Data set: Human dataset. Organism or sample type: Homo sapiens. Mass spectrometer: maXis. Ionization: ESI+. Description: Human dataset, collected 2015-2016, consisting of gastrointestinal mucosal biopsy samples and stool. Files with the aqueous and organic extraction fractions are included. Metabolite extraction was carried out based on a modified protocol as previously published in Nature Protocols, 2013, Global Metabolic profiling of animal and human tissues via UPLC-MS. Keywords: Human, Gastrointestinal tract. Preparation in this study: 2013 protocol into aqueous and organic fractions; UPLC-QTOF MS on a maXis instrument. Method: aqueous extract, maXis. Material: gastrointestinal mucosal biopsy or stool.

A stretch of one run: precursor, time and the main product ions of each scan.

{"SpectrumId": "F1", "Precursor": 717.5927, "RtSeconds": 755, "ions": {"91.0732": 3,"184.0845": 13,"185.0878": 6,"252.2810": 5,"264.2866": 10,"265.2749": 3,"282.2924": 5,"301.1639": 3,"332.0179": 3,"388.8147": 3,"440.9261": 3,"468.8924": 3,"491.1018": 3,"520.5427": 3,"538.5430": 4,"556.5561": 3,"663.0277": 3,"717.5911": 100}}

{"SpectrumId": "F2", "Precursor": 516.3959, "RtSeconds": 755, "ions": {"131.0058": 13,"132.9721": 12,"133.0930": 16,"146.9172": 11,"156.9395": 11,"203.0341": 13,"204.9732": 12,"213.2312": 12,"279.2514": 12,"284.0620": 13,"293.2070": 12,"295.1640": 11,"303.2580": 16,"307.1351": 23,"389.2342": 13,"422.8577": 16,"514.4478": 17,"516.3924": 100}}

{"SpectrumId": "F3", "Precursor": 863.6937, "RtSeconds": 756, "ions": {"97.1031": 1,"123.1303": 1,"208.9393": 1,"283.0364": 2,"285.0642": 1,"302.2916": 2,"390.8472": 1,"407.0376": 1,"456.8107": 1,"511.7853": 1,"517.4536": 1,"587.7057": 1,"614.8836": 1,"667.5319": 1,"675.6621": 2,"705.4041": 1,"849.0892": 2,"863.6948": 100}}

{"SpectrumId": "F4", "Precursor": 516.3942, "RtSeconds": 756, "ions": {"123.1264": 8,"149.1566": 8,"155.9721": 7,"177.1150": 7,"215.0052": 7,"289.1701": 7,"307.1273": 11,"359.2299": 9,"363.1893": 7,"364.2015": 7,"371.7858": 8,"387.1736": 8,"390.2698": 8,"420.2574": 11,"421.2605": 7,"505.3566": 12,"513.4026": 9,"516.3942": 100}}

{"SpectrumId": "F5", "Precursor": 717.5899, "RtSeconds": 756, "ions": {"166.0655": 3,"176.1534": 4,"184.0853": 22,"185.0880": 4,"243.0659": 3,"264.2847": 13,"282.2954": 9,"392.2239": 3,"395.8344": 3,"407.9485": 4,"418.0516": 4,"425.9285": 4,"454.1338": 3,"518.5239": 5,"536.5366": 5,"557.5679": 3,"656.9499": 4,"717.5903": 100}}

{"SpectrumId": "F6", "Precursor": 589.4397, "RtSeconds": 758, "ions": {"133.0947": 6,"144.0866": 5,"213.1074": 6,"290.1288": 5,"307.1343": 5,"333.2074": 8,"334.2049": 6,"357.7255": 6,"389.2500": 7,"411.7039": 5,"439.0668": 5,"472.8869": 5,"505.4247": 6,"519.2872": 5,"520.2978": 5,"558.0455": 5,"587.4880": 7,"589.4413": 100}}

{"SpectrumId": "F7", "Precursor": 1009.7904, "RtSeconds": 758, "ions": {"146.9871": 4,"152.1148": 4,"207.0657": 4,"265.1771": 4,"282.2966": 4,"302.2893": 5,"329.3293": 4,"413.1492": 4,"552.8344": 4,"603.5848": 4,"622.0668": 4,"633.0319": 4,"689.4247": 4,"693.0465": 5,"778.6553": 5,"965.1650": 4,"1008.2656": 5,"1009.7902": 100}}

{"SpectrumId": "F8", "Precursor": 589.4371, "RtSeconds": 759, "ions": {"158.9729": 6,"176.0846": 7,"184.1013": 6,"184.9076": 7,"201.0725": 6,"233.1824": 6,"254.9335": 6,"289.1737": 10,"333.2059": 10,"375.2044": 6,"377.2392": 7,"389.2667": 7,"391.2655": 6,"433.9918": 6,"457.3283": 8,"506.3661": 8,"563.3986": 6,"589.4350": 100}}

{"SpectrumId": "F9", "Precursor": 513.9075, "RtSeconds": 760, "ions": {"124.0919": 79,"144.0830": 59,"155.0004": 53,"177.1191": 50,"187.1525": 47,"213.2362": 46,"263.2556": 45,"282.2943": 46,"289.1801": 100,"313.2021": 66,"334.1917": 45,"363.1931": 61,"405.1764": 64,"446.2984": 46,"447.3168": 47,"449.3229": 46,"466.3052": 45,"505.3539": 84}}

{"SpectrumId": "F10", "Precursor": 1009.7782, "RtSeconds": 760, "ions": {"109.0485": 6,"146.9894": 5,"169.2027": 4,"213.2229": 5,"221.1544": 4,"268.2817": 5,"391.9342": 5,"403.9166": 4,"405.9243": 6,"443.1377": 6,"463.1855": 5,"496.7879": 4,"549.1016": 4,"599.8346": 4,"659.6323": 5,"695.4918": 5,"809.3250": 5,"1009.7811": 100}}

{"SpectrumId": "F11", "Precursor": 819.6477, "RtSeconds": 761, "ions": {"109.1062": 3,"123.1212": 3,"137.1388": 3,"141.1672": 3,"168.0690": 3,"177.1194": 3,"184.0811": 19,"184.1177": 3,"263.2609": 3,"341.3515": 3,"403.7554": 3,"491.2366": 3,"519.2813": 3,"633.6051": 10,"663.2028": 3,"663.4793": 3,"800.2032": 3,"819.6467": 100}}

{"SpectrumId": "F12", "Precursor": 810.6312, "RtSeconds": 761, "ions": {"45.9530": 3,"125.0055": 4,"146.9886": 9,"179.1862": 2,"184.0799": 100,"185.0854": 5,"187.0864": 2,"387.7605": 2,"603.5678": 3,"604.5614": 3,"605.5700": 2,"625.5359": 6,"626.5362": 4,"627.5524": 3,"750.5372": 3,"807.6428": 3,"808.6156": 11,"810.6210": 10}}

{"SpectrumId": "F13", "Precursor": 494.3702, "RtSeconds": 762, "ions": {"135.0078": 16,"175.0461": 17,"215.8966": 17,"219.0213": 20,"227.0752": 15,"234.9026": 16,"279.0029": 15,"293.9977": 17,"321.0128": 15,"329.0474": 16,"363.1895": 31,"368.6892": 20,"394.3723": 15,"394.7434": 16,"423.8670": 16,"457.8386": 15,"492.4180": 17,"494.3681": 100}}

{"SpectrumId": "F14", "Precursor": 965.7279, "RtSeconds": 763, "ions": {"138.0545": 2,"158.9637": 3,"176.9938": 3,"292.2183": 3,"295.9509": 3,"352.0625": 2,"364.7742": 3,"385.9653": 3,"403.3713": 3,"415.1251": 3,"474.9563": 3,"630.4070": 3,"672.3624": 3,"750.9567": 3,"842.5902": 3,"869.7105": 4,"949.1240": 2,"965.7292": 100}}

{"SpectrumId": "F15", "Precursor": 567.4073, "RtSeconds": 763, "ions": {"111.1254": 5,"146.0928": 5,"169.0484": 5,"205.0213": 5,"224.9485": 5,"282.3096": 6,"289.1645": 9,"296.9674": 5,"308.9902": 5,"334.2129": 6,"346.1905": 5,"353.0590": 5,"356.9391": 5,"420.1012": 5,"422.7903": 7,"468.1062": 5,"563.3888": 5,"567.4072": 100}}

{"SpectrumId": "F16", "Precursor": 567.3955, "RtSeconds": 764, "ions": {"123.1183": 6,"127.1405": 6,"133.0879": 7,"155.0973": 7,"157.1015": 6,"264.2733": 7,"277.9730": 6,"290.1604": 8,"341.0069": 6,"363.4434": 8,"377.2126": 10,"385.2473": 7,"406.1067": 9,"433.2370": 6,"437.3702": 6,"497.2792": 7,"506.3451": 6,"567.3943": 100}}

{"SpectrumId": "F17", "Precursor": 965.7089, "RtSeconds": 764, "ions": {"176.0792": 4,"266.1703": 3,"351.2393": 3,"375.1856": 3,"415.1129": 3,"491.8685": 3,"585.1232": 3,"590.9493": 3,"645.5671": 3,"675.0373": 3,"696.8447": 3,"769.8742": 3,"774.5031": 3,"808.5736": 3,"832.3862": 3,"863.3273": 3,"939.4058": 3,"965.7061": 100}}

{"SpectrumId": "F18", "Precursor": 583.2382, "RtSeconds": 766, "ions": {"149.0503": 7,"181.0488": 5,"188.0042": 6,"226.1740": 6,"233.1141": 5,"255.1091": 5,"294.9576": 6,"302.2187": 5,"305.1457": 7,"353.1567": 6,"357.0297": 6,"399.9215": 8,"411.3227": 6,"427.1543": 6,"493.9912": 5,"516.2692": 6,"581.3427": 6,"583.2400": 100}}

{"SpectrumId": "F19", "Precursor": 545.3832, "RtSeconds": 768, "ions": {"84.9720": 6,"135.1191": 6,"136.0598": 6,"146.0948": 6,"177.1570": 6,"209.0443": 6,"211.9628": 7,"273.2015": 6,"286.0745": 7,"301.2761": 8,"333.1945": 12,"364.2055": 6,"371.2331": 6,"448.2875": 6,"499.1916": 7,"507.2934": 6,"543.3835": 10,"545.3819": 100}}

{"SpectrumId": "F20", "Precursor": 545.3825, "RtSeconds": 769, "ions": {"98.1070": 6,"133.0784": 5,"134.0938": 5,"153.1011": 7,"169.1898": 9,"178.1108": 5,"200.0077": 5,"251.9095": 5,"257.2440": 5,"293.1512": 5,"329.9972": 6,"332.2144": 5,"333.1862": 6,"371.3529": 5,"390.2556": 6,"407.8270": 5,"421.2508": 6,"545.3828": 100}}

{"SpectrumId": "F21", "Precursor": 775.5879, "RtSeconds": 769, "ions": {"168.0644": 4,"184.0298": 5,"184.0714": 47,"184.8894": 7,"185.0735": 5,"185.0938": 4,"186.1229": 5,"208.1743": 4,"220.9965": 4,"284.8266": 5,"296.1709": 4,"339.2909": 12,"340.2818": 8,"351.7089": 5,"395.3118": 5,"590.5594": 5,"772.6119": 8,"775.5876": 100}}

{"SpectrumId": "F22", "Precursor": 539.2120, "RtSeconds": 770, "ions": {"157.1014": 11,"175.0046": 11,"184.8887": 11,"189.0003": 11,"264.2668": 12,"264.2986": 18,"343.0581": 12,"402.2542": 11,"403.2355": 11,"414.0119": 11,"444.7191": 12,"451.4832": 12,"468.1227": 14,"497.2741": 35,"498.2793": 20,"499.4179": 11,"537.2079": 13,"539.2115": 100}}

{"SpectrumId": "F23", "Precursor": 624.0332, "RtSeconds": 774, "ions": {"331.9536": 3,"393.9709": 5,"413.9768": 2,"415.9703": 3,"455.9863": 4,"475.9921": 4,"477.9880": 6,"540.0053": 15,"541.0096": 2,"558.0134": 6,"622.0294": 100,"624.0311": 3}}

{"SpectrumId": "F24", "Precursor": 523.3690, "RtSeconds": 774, "ions": {"52.9094": 12,"103.0727": 11,"133.0796": 15,"174.0724": 16,"185.8978": 12,"195.1406": 11,"199.0278": 11,"246.9587": 12,"282.2772": 21,"296.0237": 12,"308.1461": 13,"320.9959": 12,"327.9709": 11,"398.8488": 11,"407.3372": 12,"414.2910": 12,"509.4090": 13,"523.3684": 100}}

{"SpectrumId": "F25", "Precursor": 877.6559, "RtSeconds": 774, "ions": {"166.0962": 5,"170.1970": 5,"175.1309": 5,"184.0729": 14,"189.0003": 5,"240.0942": 5,"268.0026": 7,"293.9825": 4,"295.9792": 5,"391.0824": 5,"417.2580": 5,"503.3436": 5,"505.2184": 5,"667.1843": 5,"689.6478": 7,"727.0640": 5,"832.4376": 5,"877.6558": 100}}

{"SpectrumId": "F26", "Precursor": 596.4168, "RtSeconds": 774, "ions": {"143.1021": 9,"153.0986": 9,"169.1949": 9,"177.1161": 18,"184.8842": 9,"223.0282": 12,"281.0536": 9,"289.1558": 11,"345.1858": 9,"359.9879": 12,"368.0392": 8,"370.6790": 9,"370.8857": 9,"377.2087": 8,"378.2259": 11,"440.8231": 9,"505.3390": 9,"596.4147": 100}}

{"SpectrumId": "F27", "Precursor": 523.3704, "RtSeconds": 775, "ions": {"113.1371": 13,"133.0806": 15,"144.0739": 11,"194.1255": 11,"224.9291": 10,"259.1538": 12,"282.9629": 12,"289.1622": 15,"298.9650": 13,"299.2746": 11,"300.2816": 12,"338.0473": 12,"357.2699": 12,"363.1741": 17,"423.1988": 11,"427.3043": 13,"447.2972": 13,"523.3667": 100}}

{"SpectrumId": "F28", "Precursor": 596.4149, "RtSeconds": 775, "ions": {"107.9668": 7,"138.0914": 8,"158.0821": 8,"186.0143": 8,"227.0567": 9,"241.0561": 9,"267.0789": 8,"284.8151": 14,"289.1622": 10,"315.1888": 8,"371.2378": 8,"399.3014": 10,"416.7179": 8,"441.2153": 8,"445.8285": 10,"471.3364": 8,"583.1238": 8,"596.4153": 100}}

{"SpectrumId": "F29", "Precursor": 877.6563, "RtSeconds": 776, "ions": {"88.9478": 7,"184.0770": 9,"257.2406": 6,"268.9990": 6,"275.9747": 6,"285.2747": 6,"305.9785": 9,"334.0172": 7,"395.4222": 6,"419.0625": 6,"448.7124": 5,"476.6724": 6,"564.3182": 5,"568.0974": 5,"605.5405": 7,"633.2222": 5,"712.4042": 5,"877.6557": 100}}

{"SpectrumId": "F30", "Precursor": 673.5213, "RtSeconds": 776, "ions": {"138.0634": 10,"146.0490": 15,"158.9818": 15,"204.0790": 15,"246.1066": 10,"284.8116": 15,"285.8088": 10,"314.7902": 11,"344.3220": 9,"422.0914": 9,"446.7104": 9,"465.8759": 12,"475.3670": 11,"548.5453": 10,"669.9663": 15,"670.9682": 17,"671.4523": 10,"673.5192": 100}}

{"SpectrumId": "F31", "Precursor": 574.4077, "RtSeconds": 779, "ions": {"131.1280": 12,"136.0652": 10,"209.1143": 10,"221.1395": 10,"236.1632": 9,"266.9831": 11,"291.8167": 8,"318.8467": 9,"354.9764": 9,"417.2400": 9,"420.2704": 9,"436.3090": 9,"455.1805": 11,"527.4150": 9,"531.3849": 10,"545.3966": 12,"547.2872": 9,"574.4047": 100}}

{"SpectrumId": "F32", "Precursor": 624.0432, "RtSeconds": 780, "ions": {"393.9769": 4,"413.9811": 3,"415.9785": 2,"455.9939": 3,"476.0009": 3,"477.9973": 6,"540.0142": 13,"541.0143": 2,"558.0252": 5,"622.0396": 100,"624.0417": 4}}

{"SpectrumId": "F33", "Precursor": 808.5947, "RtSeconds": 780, "ions": {"146.9832": 22,"165.1167": 5,"184.0756": 100,"185.0812": 8,"195.1494": 5,"208.0016": 6,"237.2301": 7,"267.2102": 5,"267.2806": 5,"362.0221": 5,"444.0709": 6,"603.5492": 9,"625.5302": 13,"626.5233": 12,"627.5256": 6,"749.5145": 15,"750.5193": 9,"808.5985": 23}}

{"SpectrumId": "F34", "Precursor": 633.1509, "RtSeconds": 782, "ions": {"209.0354": 10,"223.0648": 9,"225.0581": 10,"267.0036": 8,"281.0511": 9,"285.0110": 10,"286.0128": 7,"287.0112": 26,"300.0699": 13,"301.0617": 19,"341.0199": 8,"355.0698": 11,"357.0703": 23,"358.0654": 17,"361.0265": 7,"373.0927": 12,"631.5120": 10,"633.1501": 100}}

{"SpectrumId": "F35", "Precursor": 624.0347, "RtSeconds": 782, "ions": {"289.9441": 2,"331.9540": 2,"393.9725": 3,"455.9885": 2,"475.9964": 3,"477.9916": 5,"540.0084": 14,"541.0091": 2,"558.0195": 5,"622.0321": 100,"624.0360": 3}}

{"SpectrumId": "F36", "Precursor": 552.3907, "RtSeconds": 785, "ions": {"96.1014": 10,"135.1131": 10,"142.9383": 10,"149.0941": 10,"158.9607": 11,"161.0275": 11,"222.1388": 12,"273.1689": 11,"282.2749": 10,"289.1559": 10,"312.0107": 10,"359.1214": 11,"362.0202": 10,"373.7242": 10,"385.0682": 10,"511.2956": 10,"521.4042": 10,"552.3912": 100}}

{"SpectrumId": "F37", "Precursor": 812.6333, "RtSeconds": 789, "ions": {"124.9997": 3,"146.9858": 5,"147.0015": 5,"183.8853": 4,"184.0766": 100,"185.0820": 17,"185.1138": 4,"189.1682": 4,"208.0019": 14,"284.8181": 3,"292.8373": 3,"418.7134": 3,"432.3801": 3,"607.5900": 3,"627.5340": 4,"750.5251": 5,"810.6192": 5,"812.6290": 10}}

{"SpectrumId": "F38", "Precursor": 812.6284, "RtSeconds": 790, "ions": {"128.0751": 3,"146.9822": 5,"184.0768": 100,"185.0836": 6,"186.0838": 4,"208.0020": 14,"284.8211": 3,"319.0150": 3,"365.9907": 3,"485.9365": 3,"524.4511": 4,"603.5392": 4,"604.5578": 3,"605.5660": 3,"626.5336": 3,"629.5654": 5,"810.6018": 11,"812.6323": 3}}

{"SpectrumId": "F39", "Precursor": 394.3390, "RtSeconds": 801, "ions": {"77.8801": 1,"134.0936": 12,"135.0967": 3,"137.1076": 1,"167.9895": 1,"171.1109": 1,"174.9840": 2,"184.9826": 1,"189.0011": 1,"282.2154": 1,"314.1577": 1,"318.9568": 1,"322.2492": 3,"323.2529": 5,"324.2581": 2,"365.2623": 1,"385.3346": 1,"394.3388": 100}}

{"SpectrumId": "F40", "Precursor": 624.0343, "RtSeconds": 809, "ions": {"331.9540": 2,"351.9603": 2,"393.9702": 5,"413.9772": 3,"415.9720": 2,"455.9872": 3,"475.9938": 4,"477.9895": 6,"540.0051": 14,"541.0086": 2,"558.0168": 5,"622.0306": 100,"624.0344": 3}}

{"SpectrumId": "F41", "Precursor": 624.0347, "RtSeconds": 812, "ions": {"393.9692": 3,"413.9765": 2,"455.9855": 3,"475.9926": 4,"477.9892": 7,"540.0076": 15,"541.0058": 2,"558.0164": 4,"622.0300": 100,"624.0343": 3}}

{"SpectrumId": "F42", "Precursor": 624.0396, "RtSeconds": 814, "ions": {"393.9734": 4,"413.9805": 2,"455.9897": 3,"475.9979": 3,"477.9935": 6,"540.0106": 14,"558.0201": 5,"622.0358": 100,"624.0376": 3}}

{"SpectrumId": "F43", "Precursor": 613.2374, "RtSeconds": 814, "ions": {"106.9501": 9,"123.1417": 10,"132.9904": 8,"147.0469": 8,"164.9243": 11,"243.0629": 10,"256.9185": 11,"284.8110": 9,"331.0198": 10,"339.0093": 12,"350.2751": 8,"416.2968": 9,"425.4106": 9,"463.0624": 10,"479.9644": 10,"526.4324": 10,"551.3498": 9,"613.2367": 100}}

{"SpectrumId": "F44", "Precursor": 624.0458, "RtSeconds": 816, "ions": {"393.9767": 4,"413.9841": 2,"415.9810": 3,"455.9955": 3,"476.0026": 4,"477.9962": 6,"540.0145": 16,"541.0161": 3,"558.0255": 5,"622.0400": 100,"624.0452": 2}}

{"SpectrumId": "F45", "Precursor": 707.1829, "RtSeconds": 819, "ions": {"111.1191": 11,"163.0021": 12,"184.0771": 21,"223.0677": 20,"225.0497": 19,"267.0180": 12,"285.0180": 16,"286.0196": 12,"287.0112": 11,"300.0655": 16,"344.0168": 14,"355.0852": 13,"357.0746": 34,"358.0706": 16,"359.0386": 12,"361.0355": 16,"371.1106": 12,"707.1829": 100}}

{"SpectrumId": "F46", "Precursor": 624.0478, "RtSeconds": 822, "ions": {"331.9604": 3,"393.9796": 3,"413.9851": 3,"415.9839": 3,"455.9971": 3,"476.0030": 3,"477.9999": 5,"540.0180": 14,"541.0223": 2,"558.0279": 5,"622.0438": 100,"624.0491": 3}}

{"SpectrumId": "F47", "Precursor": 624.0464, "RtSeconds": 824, "ions": {"331.9604": 2,"393.9786": 4,"415.9806": 3,"455.9953": 3,"476.0026": 3,"477.9983": 5,"540.0168": 12,"541.0169": 2,"558.0276": 4,"622.0425": 100,"624.0468": 3}}

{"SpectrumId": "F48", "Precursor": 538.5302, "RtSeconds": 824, "ions": {"252.2733": 9,"253.2752": 6,"256.2686": 2,"264.2739": 100,"265.2769": 20,"266.2801": 3,"282.2847": 18,"283.2885": 4,"520.5187": 2,"536.3345": 2}}

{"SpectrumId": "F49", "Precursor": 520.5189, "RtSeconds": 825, "ions": {"158.9665": 11,"184.8920": 20,"234.2525": 13,"243.0995": 14,"250.2518": 11,"252.0222": 12,"252.2751": 34,"264.2733": 100,"265.2779": 32,"266.2794": 12,"282.2862": 73,"283.2912": 11,"293.9237": 15,"352.9103": 12,"475.2865": 10,"517.3785": 17,"518.4642": 20,"520.5127": 17}}

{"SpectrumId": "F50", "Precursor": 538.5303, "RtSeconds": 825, "ions": {"135.1224": 3,"252.2734": 13,"253.2765": 2,"256.2667": 4,"264.2737": 100,"265.2779": 26,"282.2834": 24,"283.2916": 7,"502.5010": 3,"520.5183": 6,"521.5162": 4}}

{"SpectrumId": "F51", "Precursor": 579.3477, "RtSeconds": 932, "ions": {"158.9631": 11,"189.0413": 12,"193.0084": 16,"227.0778": 14,"249.1000": 12,"273.1555": 13,"296.9753": 18,"310.8703": 10,"327.2293": 18,"334.0574": 13,"343.1024": 15,"375.1124": 11,"378.0981": 13,"428.1532": 12,"443.1487": 20,"445.1262": 16,"493.3023": 11,"579.3502": 100}}

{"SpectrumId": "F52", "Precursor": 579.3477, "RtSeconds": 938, "ions": {"132.0148": 9,"146.9110": 10,"158.9613": 13,"275.1116": 8,"287.1594": 9,"303.2057": 9,"317.0105": 9,"327.2272": 32,"328.2316": 9,"343.2291": 9,"373.2838": 9,"443.1267": 8,"469.4418": 9,"479.2735": 9,"485.7313": 9,"577.3309": 10,"577.4816": 11,"579.3494": 100}}

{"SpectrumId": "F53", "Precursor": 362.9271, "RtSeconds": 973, "ions": {"90.9712": 10,"121.1047": 11,"158.9643": 100,"159.9661": 13,"162.0109": 10,"188.9030": 8,"196.0813": 8,"198.0038": 10,"223.2017": 8,"226.9523": 41,"277.2492": 9,"318.1407": 9,"322.2237": 9,"323.0880": 12,"345.1914": 9,"360.3494": 9,"361.1458": 14,"361.1833": 8}}

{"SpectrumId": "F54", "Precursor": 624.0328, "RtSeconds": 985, "ions": {"331.9531": 2,"393.9684": 4,"413.9744": 2,"455.9868": 3,"475.9916": 3,"477.9881": 5,"540.0054": 13,"558.0143": 4,"622.0292": 100}}

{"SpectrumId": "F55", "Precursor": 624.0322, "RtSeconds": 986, "ions": {"393.9691": 4,"413.9747": 3,"455.9868": 3,"475.9923": 3,"477.9890": 5,"540.0057": 12,"558.0142": 5,"622.0291": 100,"624.0312": 3}}

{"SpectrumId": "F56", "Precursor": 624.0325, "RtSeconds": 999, "ions": {"393.9698": 3,"455.9860": 2,"475.9928": 3,"477.9871": 5,"540.0046": 11,"558.0146": 3,"622.0288": 100,"624.0327": 2}}

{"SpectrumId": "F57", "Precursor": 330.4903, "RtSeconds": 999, "ions": {"156.8656": 13,"172.8624": 45,"173.8655": 12,"184.8800": 11,"190.8708": 100,"200.8636": 35,"201.8704": 14,"202.8729": 37,"204.8554": 17,"208.8819": 59,"209.8796": 14,"218.8699": 35,"219.8752": 13,"226.8930": 65,"246.8606": 26,"264.8716": 34,"282.8820": 18,"309.8370": 12}}

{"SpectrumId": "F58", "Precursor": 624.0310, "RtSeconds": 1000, "ions": {"393.9688": 3,"455.9846": 3,"475.9914": 2,"477.9880": 4,"540.0049": 11,"558.0143": 3,"622.0291": 100,"624.0306": 2}}

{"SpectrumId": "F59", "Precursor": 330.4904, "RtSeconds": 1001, "ions": {"156.8647": 15,"172.8610": 67,"179.8796": 14,"180.8889": 16,"190.8706": 100,"191.8719": 12,"200.8679": 36,"201.8608": 12,"202.8694": 25,"208.8828": 71,"218.8664": 20,"219.8742": 14,"226.8936": 68,"236.8758": 16,"246.8619": 28,"254.8890": 15,"264.8722": 36,"282.8814": 26}}

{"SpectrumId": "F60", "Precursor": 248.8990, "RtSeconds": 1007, "ions": {"92.9626": 12,"113.9625": 30,"115.9587": 100,"116.9640": 18,"125.0930": 13,"131.9748": 13,"133.9694": 17,"143.8591": 12,"162.8762": 13,"165.9142": 16,"180.9148": 17,"185.9247": 20,"188.9283": 14,"202.7888": 16,"203.9367": 20,"206.9168": 13,"208.9376": 12,"222.0997": 13}}

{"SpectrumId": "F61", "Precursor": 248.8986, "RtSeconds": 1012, "ions": {"111.8909": 10,"113.9642": 25,"115.9595": 100,"124.0838": 20,"131.9729": 10,"133.9692": 41,"137.9628": 16,"148.0840": 10,"165.1086": 10,"165.9126": 10,"166.0320": 13,"169.9117": 10,"175.9260": 10,"184.9232": 11,"185.9274": 19,"186.8908": 10,"192.9152": 10,"208.8830": 10}}
